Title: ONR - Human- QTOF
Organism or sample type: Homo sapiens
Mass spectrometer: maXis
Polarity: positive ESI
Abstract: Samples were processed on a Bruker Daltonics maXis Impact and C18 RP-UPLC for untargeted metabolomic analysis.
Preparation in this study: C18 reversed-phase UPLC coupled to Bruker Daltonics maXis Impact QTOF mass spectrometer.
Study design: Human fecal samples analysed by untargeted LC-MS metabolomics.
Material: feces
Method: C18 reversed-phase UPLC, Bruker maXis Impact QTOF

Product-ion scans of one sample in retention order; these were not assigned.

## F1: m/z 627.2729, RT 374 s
171.1012 (6);
189.1132 (3);
209.0776 (7);
211.0926 (4);
213.1125 (5);
227.1277 (21);
245.0715 (5);
245.1402 (4);
263.0809 (4);
381.1819 (4);
435.2000 (5);
436.2050 (9);
437.2141 (7);
438.2168 (7);
439.1696 (11);
439.2280 (6);
453.1887 (7);
457.1754 (9);
469.2477 (4);
471.1891 (3);
607.3473 (3);
609.3235 (4);
623.3058 (6);
624.0374 (27);
624.3105 (100);
625.0411 (5);
625.3156 (52);
627.2701 (20)

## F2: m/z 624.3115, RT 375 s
209.0790 (4);
393.9716 (2);
435.2014 (4);
437.2154 (4);
475.9960 (2);
477.9912 (4);
540.0085 (11);
558.0190 (3);
622.0317 (100);
624.3109 (8)

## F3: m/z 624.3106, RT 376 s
435.2017 (2);
437.2166 (2);
455.9893 (2);
475.9961 (2);
477.9912 (4);
540.0087 (11);
558.0188 (3);
622.0318 (100);
624.3113 (4)

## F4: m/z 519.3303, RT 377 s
99.0457 (3);
107.0859 (4);
109.1019 (4);
121.1015 (5);
131.0853 (3);
149.0943 (3);
153.0929 (7);
155.1065 (4);
165.0916 (3);
171.1051 (5);
173.1313 (5);
191.1064 (3);
205.1206 (3);
227.1297 (4);
263.0837 (3);
309.1672 (4);
319.1508 (4);
333.1671 (4);
333.2069 (5);
377.1965 (5);
499.3014 (5);
501.3102 (4);
502.3209 (3);
503.3345 (4);
516.3032 (11);
517.2869 (59);
517.3121 (76);
519.3307 (100)

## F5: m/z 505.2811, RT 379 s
81.0697 (3);
93.0703 (3);
107.0864 (4);
121.1028 (4);
123.0799 (3);
135.0796 (3);
135.1186 (3);
149.0955 (6);
151.1126 (4);
157.1010 (3);
163.1130 (4);
171.1167 (3);
191.1019 (3);
223.0953 (3);
233.0764 (3);
303.1616 (3);
317.1732 (100);
318.1762 (17);
335.1887 (3);
349.1966 (3);
351.2197 (3);
363.2127 (3);
447.2686 (3);
487.2716 (3);
489.2890 (4);
502.2896 (6);
503.2991 (58);
505.2788 (70)

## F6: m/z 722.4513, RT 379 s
123.0408 (3);
125.0965 (8);
143.1088 (3);
155.1066 (3);
171.0993 (4);
173.1354 (3);
209.1154 (3);
227.1271 (5);
229.1433 (3);
245.1442 (5);
290.2112 (15);
291.1601 (3);
291.2160 (3);
308.2198 (3);
335.1906 (3);
399.2204 (2);
415.2356 (6);
437.1959 (21);
438.1999 (3);
449.2583 (3);
534.3424 (7);
547.2941 (3);
552.3560 (5);
679.3783 (3);
708.4611 (3);
719.4350 (17);
720.4055 (13);
722.4505 (100)

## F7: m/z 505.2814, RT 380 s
91.0543 (4);
107.0852 (4);
119.0860 (7);
123.0798 (4);
125.0964 (5);
133.0982 (7);
135.0809 (4);
139.1107 (4);
147.0820 (4);
147.1168 (5);
153.0922 (9);
161.1335 (4);
163.1134 (7);
183.1170 (5);
193.1239 (6);
199.1477 (4);
247.1288 (4);
291.1592 (5);
317.1744 (92);
318.1783 (18);
319.1816 (4);
333.1653 (6);
373.1982 (4);
437.1930 (8);
491.2976 (4);
502.2878 (10);
503.2988 (100);
505.2809 (92)

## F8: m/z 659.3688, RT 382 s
97.1017 (7);
125.0966 (15);
139.1137 (6);
153.0921 (7);
163.1131 (7);
171.1030 (26);
189.1134 (15);
191.1068 (6);
209.1165 (8);
227.1286 (100);
228.1299 (14);
245.1398 (20);
379.2124 (10);
397.2241 (17);
415.2360 (32);
416.2390 (6);
437.1949 (5);
453.2498 (19);
454.2550 (6);
469.1550 (9);
471.2609 (42);
472.2648 (9);
623.3445 (14);
624.3481 (7);
641.3578 (10);
656.3544 (9);
657.3595 (18);
659.3763 (16)

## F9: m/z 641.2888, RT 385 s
125.0965 (16);
165.0900 (6);
171.1016 (17);
173.0973 (7);
189.1117 (7);
209.1180 (12);
227.0594 (11);
227.1283 (100);
228.1331 (11);
245.0705 (23);
245.1396 (13);
263.0826 (22);
283.0811 (7);
301.0974 (9);
335.2189 (7);
397.1595 (7);
397.2232 (9);
415.1673 (15);
435.2390 (9);
453.1821 (66);
453.2535 (19);
454.1887 (23);
471.1934 (28);
638.3290 (27);
638.3809 (24);
639.3436 (62);
639.3604 (64);
641.2904 (88)

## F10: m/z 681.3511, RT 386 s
123.0818 (2);
125.0970 (3);
133.1040 (2);
167.1103 (2);
184.0747 (2);
211.0953 (4);
227.1293 (6);
249.1494 (2);
267.1212 (6);
337.2336 (2);
353.1961 (2);
365.2259 (2);
367.2124 (2);
421.2196 (2);
437.2174 (6);
439.2267 (2);
455.2289 (3);
493.2450 (11);
494.2451 (3);
521.3046 (2);
537.3082 (1);
563.3584 (2);
565.3726 (2);
661.3977 (2);
678.3964 (7);
679.3743 (17);
679.4422 (13);
681.3502 (100)

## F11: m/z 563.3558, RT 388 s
125.0956 (4);
153.0892 (3);
155.1111 (2);
163.0771 (3);
171.1020 (3);
227.1296 (5);
245.1390 (2);
277.1387 (3);
347.1850 (3);
355.2064 (3);
363.2159 (6);
401.2364 (3);
403.2506 (3);
419.2384 (3);
421.2621 (6);
422.2674 (3);
423.2372 (2);
445.2586 (4);
447.2711 (8);
448.2732 (2);
449.2476 (3);
489.2846 (3);
503.3043 (3);
505.3112 (9);
545.3498 (3);
560.3252 (10);
561.3417 (77);
563.3580 (100)

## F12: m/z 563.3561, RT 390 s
83.0867 (2);
109.1004 (3);
137.0961 (2);
145.1010 (3);
161.0965 (3);
171.1026 (4);
179.1064 (2);
193.1223 (2);
227.1307 (4);
245.1408 (3);
333.2059 (3);
335.1802 (3);
345.2050 (2);
363.2157 (5);
389.1985 (2);
405.2578 (2);
419.2393 (2);
421.2554 (7);
445.2579 (4);
447.2734 (10);
448.2827 (3);
503.2974 (3);
505.3172 (7);
545.3165 (3);
545.3419 (3);
560.3300 (10);
561.3426 (74);
563.3548 (100)
